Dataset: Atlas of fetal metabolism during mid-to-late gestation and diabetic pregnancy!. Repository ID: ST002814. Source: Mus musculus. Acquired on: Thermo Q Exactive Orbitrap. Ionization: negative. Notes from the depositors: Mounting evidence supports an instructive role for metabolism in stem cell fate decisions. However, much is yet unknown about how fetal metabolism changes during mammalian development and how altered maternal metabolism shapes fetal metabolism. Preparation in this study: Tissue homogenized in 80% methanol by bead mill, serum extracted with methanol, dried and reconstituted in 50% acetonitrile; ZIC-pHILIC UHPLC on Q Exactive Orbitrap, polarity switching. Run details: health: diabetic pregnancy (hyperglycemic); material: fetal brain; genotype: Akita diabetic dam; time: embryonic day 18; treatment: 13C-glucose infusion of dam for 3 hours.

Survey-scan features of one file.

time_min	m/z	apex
7.36	311.0612	5.8e4
7.36	145.0710	5.7e4
7.36	145.0362	5.7e4
7.36	687.1899	5.3e4
7.36	94.9909	3.5e4
7.41	349.0649	2.1e5
7.41	88.0425	1.5e5
7.41	238.0194	1.4e5
7.41	346.0328	1.3e5
7.41	73.5678	1.1e5
7.41	341.1488	1.0e5
7.41	345.9812	8.8e4
7.41	125.0164	8.7e4
7.41	407.1991	8.0e4
7.41	83.0123	7.8e4
7.41	492.1237	7.5e4
7.41	319.0774	7.2e4
7.41	130.0859	6.4e4
7.41	130.0797	5.1e4
7.41	86.5139	4.7e4
7.41	305.0434	4.4e4
7.41	111.0186	4.2e4
7.41	163.0237	4.0e4
7.47	145.0403	2.2e5
7.47	145.0546	2.0e5
7.47	113.0341	2.0e5
7.47	146.0577	1.7e5
7.47	278.0330	1.2e5
7.47	121.0393	1.2e5
7.47	337.0884	1.1e5
7.47	167.0421	1.1e5
7.47	838.1307	9.4e4
7.47	125.0341	7.9e4
7.47	150.0772	7.3e4
7.47	351.1257	6.8e4
7.47	143.0335	4.2e4
7.52	71.0123	1.7e5
7.52	365.1344	1.4e5
7.52	188.1026	9.3e4
7.52	201.0199	8.1e4
7.52	413.1552	6.6e4
7.52	197.0548	4.1e4
7.52	116.0337	3.1e4
7.56	174.9927	1.5e5
7.56	471.1033	1.4e5
7.56	378.0713	1.3e5
7.56	411.0736	7.6e4
7.56	221.0759	7.3e4
7.56	437.0186	5.9e4
7.56	321.1294	5.5e4
7.56	392.0510	3.7e4
7.56	93.0163	3.1e4
7.61	218.0659	2.3e5
7.61	382.5492	1.9e5
7.61	766.1059	1.3e5
7.61	145.0426	1.3e5
7.61	254.6970	1.0e5
7.61	145.0814	7.8e4
7.61	220.0725	7.6e4
7.61	219.0691	7.2e4
7.61	394.0977	4.2e4
7.61	94.9688	2.9e4
7.66	393.0472	1.3e5
7.66	263.0084	1.3e5
7.66	253.0013	1.3e5
7.66	481.0991	1.1e5
7.66	305.9315	9.8e4
7.66	339.0623	9.8e4
7.66	653.1377	7.7e4
7.66	129.5393	6.6e4
7.66	130.9990	5.6e4
7.66	271.0597	4.8e4
7.66	293.0417	4.7e4
7.66	453.0715	4.5e4
7.66	306.1498	4.4e4
7.66	140.0702	4.2e4
7.66	311.1676	3.1e4
7.71	613.1584	1.9e5
7.71	313.1275	1.9e5
7.71	323.0801	1.9e5
7.71	328.0574	1.7e5
7.71	272.0881	1.5e5
7.71	444.1705	1.4e5
7.71	328.1272	1.1e5
7.71	462.0905	9.5e4
7.71	593.1420	8.0e4
7.71	76.5190	6.2e4
7.71	380.0821	5.3e4
7.71	265.0192	4.9e4
7.71	143.0446	3.7e4
7.71	313.0032	3.2e4
7.71	105.0542	3.1e4
7.76	307.1138	2.0e5
7.76	289.0697	2.0e5
7.76	340.0781	2.0e5
7.76	264.1083	2.0e5
7.76	324.0836	1.8e5
7.76	166.0165	1.8e5
7.76	353.0717	1.4e5
7.76	182.9546	1.2e5
7.76	225.0982	9.5e4
7.76	291.0764	7.9e4
7.76	153.5313	6.9e4
7.76	325.0872	6.9e4
7.76	276.1094	4.8e4
7.76	295.0926	4.2e4
7.76	294.0753	3.7e4
7.76	144.0651	3.7e4
7.76	299.0235	3.4e4
7.76	406.0743	3.3e4
7.81	165.0574	1.4e5
7.81	320.0611	1.3e5
7.81	306.1313	9.8e4
7.81	214.0368	8.6e4
7.81	99.0436	7.9e4
7.81	429.1032	7.0e4
7.81	204.0503	6.7e4
7.81	704.1962	6.6e4
7.81	236.0297	5.8e4
7.81	215.0449	4.7e4
7.81	317.0866	4.3e4
7.81	322.0681	3.6e4
7.81	612.1683	3.5e4
7.81	238.1269	3.1e4
7.81	102.0629	2.7e4
7.81	114.9566	2.3e4
7.86	105.0646	1.8e5
7.86	96.9427	1.6e5
7.86	361.1005	1.4e5
7.86	469.1247	1.3e5
7.86	96.9930	1.1e5
7.86	476.1632	9.0e4
7.86	293.0984	8.6e4
7.86	544.1662	8.1e4
7.86	315.0797	6.2e4
7.86	478.1698	5.7e4
7.86	363.1071	5.6e4
7.86	295.1045	5.1e4
7.86	266.0404	5.0e4
7.86	250.0923	5.0e4
7.86	308.0617	5.0e4
7.86	84.0440	4.6e4
7.86	672.2065	4.1e4
7.86	284.2668	3.9e4
7.86	94.9546	2.9e4
7.90	168.0267	2.0e5
7.90	228.0632	2.0e5
7.90	154.0258	1.6e5
7.90	146.0372	1.5e5
7.90	98.9724	1.4e5
7.90	146.0313	1.1e5
7.90	149.0484	9.7e4
7.90	170.0329	9.5e4
7.90	146.0215	9.3e4
7.90	548.1887	9.1e4
7.90	169.0297	9.1e4
7.90	245.0555	8.2e4
7.90	247.0926	7.7e4
7.90	661.2360	7.7e4
7.90	659.2297	7.1e4
7.90	214.1323	6.5e4
7.90	148.0593	6.4e4
7.90	214.0137	6.3e4
7.90	294.1013	6.1e4
7.90	423.0285	6.0e4
7.90	660.2316	5.9e4
7.90	146.0596	5.6e4
7.90	242.0789	5.6e4
7.90	260.0881	3.8e4
7.90	147.0725	3.8e4
7.90	148.0264	3.7e4
7.90	102.0433	3.4e4
7.96	95.9603	2.2e5
7.96	244.1612	1.5e5
7.96	96.9433	1.2e5
7.96	96.9579	1.2e5
7.96	244.0178	1.1e5
7.96	148.1000	1.1e5
7.96	147.0962	1.0e5
7.96	96.9787	9.9e4
7.96	96.9714	9.4e4
7.96	244.1019	9.1e4
7.96	226.0474	8.9e4
7.96	294.0502	7.6e4
7.96	146.0192	7.6e4
7.96	180.9508	7.6e4
7.96	136.0417	6.5e4
7.96	96.9794	5.6e4
7.96	287.1004	4.7e4
7.96	182.1227	3.6e4
7.96	72.0076	2.7e4
7.96	95.0038	2.7e4
8.01	343.0899	1.3e5
8.01	131.9887	9.1e4
8.01	132.0132	8.4e4
8.01	357.1536	7.2e4
8.01	389.0954	5.4e4
8.01	267.0716	5.1e4
8.01	349.1187	4.1e4
8.01	155.0643	4.1e4
